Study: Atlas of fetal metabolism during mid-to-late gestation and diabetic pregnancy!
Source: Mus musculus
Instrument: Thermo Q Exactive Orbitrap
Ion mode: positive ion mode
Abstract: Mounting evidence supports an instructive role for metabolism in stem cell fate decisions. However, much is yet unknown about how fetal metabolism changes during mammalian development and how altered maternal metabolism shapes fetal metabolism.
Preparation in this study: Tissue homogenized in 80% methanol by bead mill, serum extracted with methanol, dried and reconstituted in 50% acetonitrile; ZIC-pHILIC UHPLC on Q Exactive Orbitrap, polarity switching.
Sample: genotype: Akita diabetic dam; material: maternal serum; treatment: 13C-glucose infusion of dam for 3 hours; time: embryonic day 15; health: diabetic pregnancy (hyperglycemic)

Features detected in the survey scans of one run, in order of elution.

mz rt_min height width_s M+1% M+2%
970.253 5.98 3.5e5 41 118 -
382.124 5.98 2.3e5 22 16 -
143.081 5.98 1.7e5 28 - -
116.079 5.98 1.3e5 28 - -
970.030 5.98 1.1e5 31 - -
119.049 5.98 1.0e5 25 - -
968.249 5.98 9.7e4 25 155 -
971.812 5.98 8.3e4 25 - -
972.035 5.98 6.9e4 54 - -
182.074 5.98 6.2e4 25 - -
190.143 5.98 5.1e4 28 - -
182.089 5.98 5.0e4 28 - -
748.227 5.98 4.8e4 28 46 -
873.327 5.98 4.7e4 38 75 -
874.030 5.98 3.8e4 35 - -
107.805 5.98 2.2e4 13 - -
182.114 5.98 1.6e4 19 - -
116.062 6.03 1.5e5 31 - -
314.133 6.03 1.4e5 28 - -
147.044 6.03 1.3e5 25 - -
254.122 6.03 9.0e4 35 - -
972.481 6.03 8.4e4 19 - -
279.100 6.03 7.9e4 28 - -
971.590 6.03 7.8e4 29 89 -
875.430 6.03 7.0e4 22 85 -
116.090 6.03 6.3e4 28 - -
160.124 6.03 6.2e4 19 - -
797.247 6.03 5.0e4 32 62 -
117.077 6.03 5.0e4 28 - -
871.924 6.03 4.5e4 41 - -
363.153 6.03 4.4e4 22 - -
972.592 6.03 4.1e4 57 119 -
116.093 6.03 4.1e4 19 - -
872.026 6.03 3.7e4 22 - -
969.141 6.03 3.6e4 44 92 -
265.113 6.03 3.5e4 22 - -
157.097 6.03 3.3e4 66 - -
212.073 6.03 3.0e4 50 - -
330.168 6.03 3.0e4 60 - -
115.064 6.03 2.6e4 28 - -
220.036 6.03 2.5e4 25 - -
122.095 6.03 1.8e4 13 - -
136.071 6.03 1.8e4 25 - -
162.058 6.09 2.4e5 29 - -
970.141 6.09 2.2e5 38 199 -
161.091 6.09 1.8e5 29 - -
204.062 6.09 1.4e5 32 - -
393.167 6.09 1.2e5 35 20 -
226.044 6.09 1.0e5 32 - -
162.097 6.09 9.7e4 19 - -
160.080 6.09 9.6e4 29 - -
236.123 6.09 8.5e4 44 - -
182.017 6.09 7.0e4 13 - -
133.021 6.09 6.5e4 13 - -
876.936 6.09 6.3e4 29 61 -
876.534 6.09 6.2e4 26 63 -
134.057 6.09 5.1e4 31 - -
171.016 6.09 4.6e4 25 - -
133.055 6.09 4.5e4 25 - -
162.095 6.09 4.1e4 26 - -
875.733 6.09 3.1e4 29 - -
182.069 6.09 2.9e4 19 - -
107.830 6.09 2.0e4 22 - -
333.167 6.14 1.6e5 29 - -
971.031 6.14 1.5e5 44 - -
968.694 6.14 1.3e5 35 - -
972.258 6.14 1.1e5 28 27 -
971.478 6.14 8.5e4 31 - -
365.172 6.14 7.5e4 19 - -
175.057 6.14 7.3e4 29 - -
873.629 6.14 6.7e4 35 56 -
873.729 6.14 5.6e4 35 - -
875.132 6.14 5.3e4 41 - -
876.733 6.14 4.2e4 54 102 -
874.930 6.14 4.0e4 22 - -
231.062 6.14 3.9e4 25 - -
876.032 6.14 3.4e4 35 - -
102.091 6.14 3.2e4 116 - -
133.080 6.14 2.9e4 41 - -
151.111 6.14 2.4e4 97 - -
203.102 6.14 2.2e4 19 - -
173.136 6.14 1.6e4 26 - -
162.167 6.19 3.3e5 19 8 -
162.106 6.19 2.8e5 16 - -
162.055 6.19 1.8e5 16 - -
160.110 6.19 1.7e5 22 - -
160.187 6.19 1.4e5 19 - -
163.109 6.19 1.4e5 22 - -
182.053 6.19 9.6e4 32 - -
971.700 6.19 9.3e4 22 63 -
188.034 6.19 8.0e4 19 - -
160.077 6.19 6.6e4 16 - -
206.044 6.19 6.1e4 48 - -
213.084 6.19 5.7e4 26 - -
875.832 6.19 5.1e4 35 - -
161.130 6.19 4.6e4 22 - -
236.072 6.19 3.9e4 68 - -
877.638 6.19 3.7e4 22 - -
160.160 6.19 3.5e4 22 - -
160.146 6.19 2.7e4 19 - -
193.133 6.19 2.4e4 26 - -
344.133 6.19 2.4e4 41 - -
122.066 6.19 2.2e4 13 - -
118.081 6.19 2.2e4 22 - -
144.101 6.25 1.9e5 29 - -
971.255 6.25 9.1e4 41 - -
162.126 6.25 8.0e4 26 - -
162.101 6.25 6.5e4 22 - -
972.369 6.25 6.0e4 48 97 -
175.081 6.25 4.5e4 19 - -
175.132 6.25 4.0e4 29 - -
175.168 6.25 3.9e4 19 - -
445.163 6.25 3.0e4 44 - -
357.212 6.25 2.7e4 22 - -
175.099 6.25 2.6e4 19 - -
186.148 6.25 2.0e4 41 - -
250.050 6.30 1.7e5 60 - -
162.118 6.30 1.2e5 29 - -
247.128 6.30 1.0e5 25 - -
329.094 6.30 6.8e4 22 - -
162.084 6.30 6.7e4 29 - -
213.063 6.30 6.1e4 19 - -
876.836 6.30 6.1e4 35 - -
875.030 6.30 4.7e4 44 - -
386.194 6.30 4.3e4 19 - -
385.128 6.30 4.2e4 26 - -
875.632 6.30 3.8e4 32 153 -
162.082 6.30 3.8e4 29 - -
176.104 6.30 3.5e4 22 - -
112.076 6.30 3.1e4 22 - -
382.199 6.30 2.5e4 22 - -
160.106 6.30 2.4e4 22 - -
874.330 6.30 2.2e4 19 - -
190.118 6.30 2.0e4 23 - -
209.068 6.30 2.0e4 22 - -
129.066 6.30 2.0e4 16 - -
260.073 6.35 5.6e4 22 - -
133.097 6.35 4.2e4 26 - -
875.233 6.35 4.1e4 23 87 -
276.143 6.35 3.9e4 19 - -
147.022 6.35 3.6e4 26 - -
972.814 6.35 3.3e4 29 - -
212.999 6.35 3.2e4 13 - -
170.042 6.35 3.2e4 13 - -
104.099 6.35 2.7e4 22 - -
230.101 6.35 2.3e4 26 - -
162.136 6.41 1.8e5 29 - -
192.122 6.41 8.7e4 29 - -
419.136 6.41 6.8e4 25 - -
276.195 6.41 6.1e4 130 - -
160.113 6.41 4.9e4 25 - -
221.018 6.41 3.6e4 16 - -
175.047 6.41 2.9e4 22 - -
261.120 6.41 2.8e4 26 - -
973.146 6.41 2.4e4 48 - -
195.122 6.41 1.9e4 13 - -
207.123 6.41 1.7e4 16 - -
402.104 6.46 5.9e4 23 - -
247.057 6.46 5.5e4 22 - -
104.082 6.46 3.4e4 41 - -
104.043 6.46 3.4e4 23 - -
434.333 6.46 1.5e4 22 - -
315.157 6.51 2.0e5 32 - -
262.128 6.51 6.1e4 25 - -
342.201 6.51 4.3e4 20 - -
361.170 6.57 2.9e5 24 14 -
163.053 6.57 1.8e5 90 - -
262.101 6.57 1.2e5 22 - -
263.104 6.57 4.3e4 13 - -
191.017 6.57 4.2e4 16 - -
334.138 6.57 2.4e4 16 - -
148.060 6.62 3.6e5 37 - -
413.095 6.62 1.8e5 21 - -
211.088 6.62 1.6e5 21 - -
263.111 6.62 1.1e5 15 - -
248.112 6.62 1.0e5 21 - -
757.012 6.62 6.5e4 12 - -
186.062 6.62 6.0e4 16 - -
435.077 6.62 5.6e4 24 - -
298.148 6.62 5.5e4 12 - -
309.040 6.62 5.3e4 12 - -
208.078 6.62 4.7e4 21 - -
351.157 6.62 4.6e4 12 - -
718.018 6.62 4.3e4 12 - -
318.937 6.62 4.3e4 16 - -
212.108 6.62 3.8e4 28 - -
145.049 6.67 3.0e5 9 - -
168.076 6.67 1.9e5 24 - -
199.036 6.67 1.8e5 25 - -
176.128 6.67 1.7e5 21 - -
304.085 6.67 1.0e5 12 - -
102.128 6.67 9.7e4 31 - -
220.081 6.67 9.5e4 15 - -
362.143 6.67 7.2e4 15 - -
226.108 6.67 6.9e4 15 - -
210.061 6.67 4.5e4 12 - -
216.062 6.67 4.1e4 22 - -
383.216 6.67 4.0e4 40 - -
315.079 6.67 3.8e4 27 - -
290.153 6.67 3.3e4 12 - -
